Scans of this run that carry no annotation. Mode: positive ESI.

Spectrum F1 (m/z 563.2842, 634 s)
strong (>30%): 158.963 226.948 294.938 362.927 430.914 561.390
medium (5-30%): 435.247 498.906 535.263 535.302

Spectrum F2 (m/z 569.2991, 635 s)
strong (>30%): 158.962 226.949 227.950 362.927 430.913 498.904
medium (5-30%): 241.281 265.973 324.141 345.943

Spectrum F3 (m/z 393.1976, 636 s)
strong (>30%): 168.143 177.115 226.951 255.274 325.267 362.181 371.272 390.412 391.186 391.325

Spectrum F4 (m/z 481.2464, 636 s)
strong (>30%): 441.297
medium (5-30%): 226.250 226.955 254.140 279.192 366.379 384.149 442.306 451.480 479.406

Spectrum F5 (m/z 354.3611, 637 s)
strong (>30%): 111.119 216.921 257.125 284.293 285.299 286.306 315.202
medium (5-30%): 288.100 288.925 325.325

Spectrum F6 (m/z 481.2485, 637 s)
strong (>30%): 441.295
medium (5-30%): 149.027 155.067 188.107 243.945 412.824 442.299 478.375 479.266 479.305

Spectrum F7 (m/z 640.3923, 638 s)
strong (>30%): 136.112 221.115 226.945 271.154 302.973 309.195 437.150 573.419 591.295 637.391

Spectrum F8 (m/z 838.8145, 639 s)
strong (>30%): 226.950 566.886
medium (5-30%): 158.963 265.959 294.942 362.924 430.909 498.893 634.876 702.863

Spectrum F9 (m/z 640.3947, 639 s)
strong (>30%): 156.075 197.973 265.954 283.278 283.308 311.291 569.314 570.308 638.337 638.395

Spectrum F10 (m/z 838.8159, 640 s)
strong (>30%): 226.951 362.921 634.874 702.866
medium (5-30%): 158.963 430.913 498.897 566.888 567.893 771.481

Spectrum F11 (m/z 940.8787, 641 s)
strong (>30%): 522.594 523.599
medium (5-30%): 158.962 226.949 362.925 375.946 430.900 522.530 524.606 634.884

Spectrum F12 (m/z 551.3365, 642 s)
strong (>30%): 136.104 186.084 265.972 306.907 465.240 483.299 508.536 509.773 548.859 549.339

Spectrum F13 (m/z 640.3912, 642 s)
strong (>30%): 145.095 258.166 283.263 289.848 327.144 469.942 566.897 569.312 571.313 604.817

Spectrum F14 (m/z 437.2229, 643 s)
strong (>30%): 184.886 230.756 235.122 267.967 315.155 320.866 400.242 405.235 434.263 435.296

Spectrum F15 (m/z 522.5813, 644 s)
strong (>30%): 184.887 226.953 270.315 271.315 320.868 321.860 388.851 441.299 442.296 520.570

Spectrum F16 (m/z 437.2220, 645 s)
strong (>30%): 60.999 184.890 263.144 300.970 320.860 347.685 397.321 406.214 434.205 434.274

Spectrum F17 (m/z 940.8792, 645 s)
strong (>30%): 226.950 522.598
medium (5-30%): 362.931 430.917 499.908 523.599 524.608 553.683 634.874 823.783

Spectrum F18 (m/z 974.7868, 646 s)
strong (>30%): 226.949 838.832
medium (5-30%): 265.962 294.942 362.928 522.595 523.598 702.858 770.867 771.842

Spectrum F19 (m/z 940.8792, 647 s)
strong (>30%): 226.950 522.596 523.595
medium (5-30%): 158.963 430.913 437.174 489.438 524.599 525.387 563.854

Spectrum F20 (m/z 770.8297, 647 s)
strong (>30%): 158.962 226.948 362.921 430.906 498.898 566.879 634.871
medium (5-30%): 421.943 702.837 767.533

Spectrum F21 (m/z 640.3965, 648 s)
strong (>30%): 195.046 199.095 226.946 377.162 491.098 555.180 569.314 571.322 637.971 638.735

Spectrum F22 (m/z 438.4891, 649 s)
strong (>30%): 90.978 129.984 176.020 186.886 188.995 242.288 248.134 263.092 271.333 407.233

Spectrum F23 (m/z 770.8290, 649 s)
strong (>30%): 158.961 226.950 362.920 498.900 566.881
medium (5-30%): 248.209 430.914 634.862 701.384 702.877

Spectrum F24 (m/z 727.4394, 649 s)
strong (>30%): 158.961 252.876 265.957 307.217 320.857 404.926 441.303 524.828 685.434 725.444

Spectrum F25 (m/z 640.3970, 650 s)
strong (>30%): 120.967 227.119 272.176 364.928 393.213 441.290 570.310 623.670 636.329 637.932

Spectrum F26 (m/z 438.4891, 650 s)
strong (>30%): 232.975 242.278 301.176 315.151 322.881 369.284 371.169 372.161 393.340 397.214

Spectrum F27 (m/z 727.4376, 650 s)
strong (>30%): 158.960 162.907 194.094 226.954 243.940 307.219 537.942 685.436 686.435 725.818

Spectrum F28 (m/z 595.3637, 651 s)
strong (>30%): 158.962 173.078 226.949 265.964 352.897 470.277 525.287 526.279 555.461 593.372

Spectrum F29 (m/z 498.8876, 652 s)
strong (>30%): 226.949
medium (5-30%): 158.963 175.013 362.925 452.485 453.486 455.312 456.305 497.237 497.320

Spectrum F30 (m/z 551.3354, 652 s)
strong (>30%): 135.004 171.086 280.965 312.290 383.213 428.227 498.907 508.542 521.583 549.406

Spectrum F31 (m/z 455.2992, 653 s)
strong (>30%): 452.482 453.482
medium (5-30%): 228.228 252.882 268.280 357.169 385.231 413.267 452.230 453.240

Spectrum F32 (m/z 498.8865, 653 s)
strong (>30%): 158.963 226.951 362.925
medium (5-30%): 294.940 320.867 439.318 452.479 455.314 456.319 496.577

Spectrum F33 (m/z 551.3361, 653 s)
strong (>30%): 481.246 508.542
medium (5-30%): 171.062 226.952 265.961 328.994 337.328 431.707 549.328 549.397

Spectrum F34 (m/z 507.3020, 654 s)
strong (>30%): 256.266 256.302 284.293 355.186 437.232 441.299 504.319 504.472 505.261 505.339

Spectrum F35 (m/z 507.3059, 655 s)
strong (>30%): 200.096 217.108 284.296 294.014 310.130 437.241 441.299 477.442 504.521 505.357

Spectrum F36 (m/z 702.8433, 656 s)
strong (>30%): 226.950 430.910
medium (5-30%): 158.962 265.974 294.943 362.924 469.936 498.900 566.885 634.876

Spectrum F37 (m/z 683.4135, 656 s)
strong (>30%): 129.982 226.947 242.916 301.180 389.308 399.037 430.913 636.918 664.450
medium (5-30%): 217.930

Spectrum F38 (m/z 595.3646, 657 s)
strong (>30%): 141.058 226.949 282.324 320.864 362.926 456.834 525.291 527.820 555.453 580.441

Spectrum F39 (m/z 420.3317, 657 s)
strong (>30%): 149.023 187.049 216.923 234.180 254.873 323.815 372.224 417.139 418.134 418.362

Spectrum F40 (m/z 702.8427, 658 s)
strong (>30%): 158.964 226.951 430.914
medium (5-30%): 162.032 227.954 320.873 362.926 363.927 566.889 639.411

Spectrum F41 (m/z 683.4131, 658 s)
strong (>30%): 136.112 158.963 226.952 265.964 317.926 389.862 401.929 615.329 680.483 681.423

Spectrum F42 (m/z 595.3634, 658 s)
strong (>30%): 142.057 184.102 226.951 238.926 252.875 481.440 482.772 525.286 553.449 555.457

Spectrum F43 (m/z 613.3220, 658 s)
strong (>30%): 123.100 226.954 243.929 269.952 362.921 371.165 430.913 498.841 521.580 611.366

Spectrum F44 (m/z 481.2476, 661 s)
strong (>30%): 441.298 442.293
medium (5-30%): 141.056 178.031 348.793 393.215 413.269 434.346 478.275 479.364

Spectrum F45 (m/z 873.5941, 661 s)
strong (>30%): 226.950 438.504 439.503 441.297 442.299 455.311
medium (5-30%): 158.962 265.965 362.923 430.915

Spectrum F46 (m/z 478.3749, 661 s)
strong (>30%): 162.953 177.118 276.167 353.968 361.872 436.227 441.298 459.280 473.910 476.778

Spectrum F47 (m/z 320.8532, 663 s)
strong (>30%): 184.886 252.876 319.137
medium (5-30%): 251.182 253.064 253.877 318.150 318.322 319.193 319.224

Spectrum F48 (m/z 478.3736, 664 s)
strong (>30%): 441.295
medium (5-30%): 145.095 149.022 155.101 209.036 213.082 394.947 460.281 475.248 476.307

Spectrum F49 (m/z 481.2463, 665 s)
strong (>30%): 411.735 441.293 442.294 450.292
medium (5-30%): 282.307 365.362 433.332 474.294 478.245 479.306

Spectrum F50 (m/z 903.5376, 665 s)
strong (>30%): 226.950
medium (5-30%): 265.950 430.913 498.887 502.875 566.893 634.881 770.843 838.310 901.620

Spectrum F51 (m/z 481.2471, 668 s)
strong (>30%): 441.294 442.298
medium (5-30%): 109.901 150.028 173.012 243.938 443.304 479.251 479.365 479.412

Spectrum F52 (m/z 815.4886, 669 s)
strong (>30%): 134.990 226.953 229.073 287.121 319.219 362.922 430.927 443.880 585.151 617.153

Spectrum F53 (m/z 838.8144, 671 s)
strong (>30%): 226.949 430.911 771.485
medium (5-30%): 364.922 455.306 498.902 566.897 634.875 702.860 835.574

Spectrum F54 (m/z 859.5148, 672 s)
strong (>30%): 161.020 242.923 265.964 304.898 362.925 430.929 438.502 439.507 441.302 592.829

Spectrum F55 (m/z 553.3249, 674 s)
strong (>30%): 497.278
medium (5-30%): 441.213 498.282 551.350
weak (<5%): 499.285 550.626

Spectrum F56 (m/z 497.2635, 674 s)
strong (>30%): 226.950 362.923 455.316 494.529 494.564 495.530
medium (5-30%): 158.964 270.274 456.321 495.257

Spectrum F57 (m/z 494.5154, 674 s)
strong (>30%): 226.950 427.284 455.311
medium (5-30%): 158.961 242.248 243.122 254.270 270.277 270.312 492.808

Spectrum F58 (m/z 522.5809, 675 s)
strong (>30%): 184.889 252.876 270.314 271.319 320.864
medium (5-30%): 270.197 442.295 455.317 492.123 520.572

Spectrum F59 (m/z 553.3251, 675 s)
strong (>30%): 497.277 498.276 551.352
medium (5-30%): 158.964 362.924 441.214 464.516 499.290 550.622 551.628

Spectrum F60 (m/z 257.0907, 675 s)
strong (>30%): 133.085 143.079 173.101 187.049 226.145 255.185

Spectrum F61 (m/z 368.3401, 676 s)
strong (>30%): 282.313 326.338
medium (5-30%): 162.991 252.882 281.215 283.316 308.326 324.333 325.906 327.341

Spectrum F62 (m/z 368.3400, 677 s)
strong (>30%): 282.313 326.340
medium (5-30%): 101.078 252.868 283.316 308.331 324.322 325.322 326.403 327.341

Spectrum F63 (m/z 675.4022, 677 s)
strong (>30%): 158.961 177.089 224.940 313.311 362.932 401.939 469.918 537.929 672.442 673.404

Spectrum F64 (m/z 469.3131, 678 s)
strong (>30%): 265.962 467.257
medium (5-30%): 113.130 127.112 199.099 264.917 383.159 402.069 466.284 466.400

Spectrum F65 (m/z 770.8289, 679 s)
strong (>30%): 226.949 430.915 498.898
medium (5-30%): 122.098 158.962 265.964 294.943 362.922 566.888 634.875

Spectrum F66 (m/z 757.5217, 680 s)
strong (>30%): 226.950 430.913 486.936 626.398 753.513 755.458 755.666
medium (5-30%): 216.918 217.102 362.925

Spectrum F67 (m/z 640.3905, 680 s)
strong (>30%): 108.077 158.975 226.951 255.115 308.866 345.348 401.932 426.750 569.322 637.393

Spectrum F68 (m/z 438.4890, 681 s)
strong (>30%): 132.981 173.070 214.244 218.918 226.954 304.979 305.155 372.688 396.460 434.995

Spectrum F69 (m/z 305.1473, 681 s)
strong (>30%): 104.069 149.025 177.065 270.056 303.101
medium (5-30%): 290.051 303.135 303.187

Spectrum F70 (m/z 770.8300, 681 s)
strong (>30%): 226.950 362.926 498.901
medium (5-30%): 133.089 158.960 430.911 432.872 566.885 634.877 702.860

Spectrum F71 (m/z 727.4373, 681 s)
strong (>30%): 226.951 685.429 686.430
medium (5-30%): 148.981 298.237 307.220 320.863 430.924 724.500 725.426

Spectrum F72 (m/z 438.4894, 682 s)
strong (>30%): 129.988 165.016 242.278 252.877 300.972 346.114 348.187 353.122 435.209 435.300

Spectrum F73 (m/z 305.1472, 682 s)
strong (>30%): 104.007 149.028 151.832 151.965 253.145 261.127 289.138 303.104

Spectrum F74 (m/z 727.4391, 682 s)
strong (>30%): 226.949 252.875 685.433 687.439
medium (5-30%): 233.006 285.198 437.146 524.820 592.817 686.433

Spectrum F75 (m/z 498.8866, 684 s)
strong (>30%): 226.952 362.933
medium (5-30%): 158.962 227.956 294.940 430.916 455.314 467.301 495.528 497.295

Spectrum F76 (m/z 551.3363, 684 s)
strong (>30%): 129.989 226.264 347.906 465.244 481.263 503.244 548.454 548.577 549.339 549.542

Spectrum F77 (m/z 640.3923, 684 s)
strong (>30%): 150.128 226.954 248.098 256.246 265.961 413.256 569.318 637.393 638.381 638.685

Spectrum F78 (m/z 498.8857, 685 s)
strong (>30%): 226.951
medium (5-30%): 158.963 294.934 362.925 430.912 496.541 496.579
weak (<5%): 227.958 497.229 497.274

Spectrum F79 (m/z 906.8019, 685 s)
strong (>30%): 226.951
medium (5-30%): 265.965 362.924 430.916 566.889 605.893 634.866 702.873 903.567 904.564

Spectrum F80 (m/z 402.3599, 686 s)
strong (>30%): 105.068 129.986 132.082 150.089 197.976 265.961 400.237
medium (5-30%): 60.011 133.988 226.945

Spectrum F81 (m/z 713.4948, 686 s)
strong (>30%): 226.947 256.969 362.932 649.436 709.508 711.432
medium (5-30%): 250.164 546.839 552.340 562.608

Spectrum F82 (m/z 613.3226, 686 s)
strong (>30%): 145.960 226.949 269.995 283.322 284.318 331.142 524.839 544.537 609.384 610.751

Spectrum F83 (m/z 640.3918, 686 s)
strong (>30%): 123.040 158.964 165.007 226.948 265.958 358.355 569.303 631.915 638.356 638.784

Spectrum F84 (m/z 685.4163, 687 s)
strong (>30%): 683.434
medium (5-30%): 226.948 265.969 311.289 414.804 430.907 613.282 620.427 646.888 683.533

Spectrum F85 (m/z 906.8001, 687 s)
strong (>30%): 226.949 362.925 634.880 903.563
medium (5-30%): 158.963 265.963 635.866 702.867 770.851 904.544

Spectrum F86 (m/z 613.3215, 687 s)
strong (>30%): 122.092 226.947 282.271 318.210 343.232 360.219 378.901 610.661 611.358 611.459

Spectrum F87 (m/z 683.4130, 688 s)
strong (>30%): 189.023 226.948 265.966 292.311 295.201 613.342 680.483 681.429
medium (5-30%): 174.025 294.944

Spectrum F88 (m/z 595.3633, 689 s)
strong (>30%): 184.890 226.949 332.182 362.920 446.337 525.288 526.284 551.597 553.454 593.384

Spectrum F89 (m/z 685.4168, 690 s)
strong (>30%): 683.433
medium (5-30%): 226.953 265.959 362.932 388.849 430.919 585.907 617.390 681.485 683.355

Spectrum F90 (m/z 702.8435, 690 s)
strong (>30%): 158.963 226.949 430.912
medium (5-30%): 362.928 431.928 498.900 566.885 639.392 699.381 700.573

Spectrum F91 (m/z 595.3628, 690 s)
strong (>30%): 132.986 158.959 226.949 268.300 313.219 362.927 525.298 526.291 554.450 593.372

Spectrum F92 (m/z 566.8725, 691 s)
strong (>30%): 158.963 226.950 294.938 362.924 430.914 565.357
medium (5-30%): 265.959 431.908 522.554 564.360

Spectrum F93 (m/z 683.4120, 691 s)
strong (>30%): 97.102 158.963 226.949 295.221 305.104 412.323 422.877 597.315 613.339 681.363

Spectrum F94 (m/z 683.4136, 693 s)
strong (>30%): 158.960 226.948 265.964 414.893 437.149 441.308 566.870 587.402 613.340 643.642

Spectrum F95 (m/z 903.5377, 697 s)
strong (>30%): 226.951
medium (5-30%): 158.965 227.950 362.922 430.908 498.907 634.875 702.860 770.844 901.563

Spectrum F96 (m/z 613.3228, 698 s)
strong (>30%): 205.114 312.970 326.961 327.962 355.072 402.985 481.252 610.412 610.943 611.194

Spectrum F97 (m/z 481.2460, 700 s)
strong (>30%): 441.294
medium (5-30%): 156.073 226.952 238.246 322.302 394.146 412.124 422.423 478.284 479.243

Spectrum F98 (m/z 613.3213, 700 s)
strong (>30%): 282.284 299.055 355.065 356.067 371.101 610.186 610.394 611.190 611.329
medium (5-30%): 285.040

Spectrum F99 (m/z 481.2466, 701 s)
strong (>30%): 258.279 337.372 413.278 434.337 441.300 442.296 477.557 478.286 479.244 479.498

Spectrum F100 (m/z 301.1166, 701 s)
strong (>30%): 109.104 133.087 227.147 231.087 243.113 282.981 283.182 299.123 299.185 299.222

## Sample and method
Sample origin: Cyanobacteria
Mass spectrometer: maXis
Preparation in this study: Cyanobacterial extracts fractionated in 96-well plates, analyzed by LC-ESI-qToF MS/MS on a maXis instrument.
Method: LC-ESI-qToF MS/MS, maXis
Project: Cyanobacteria
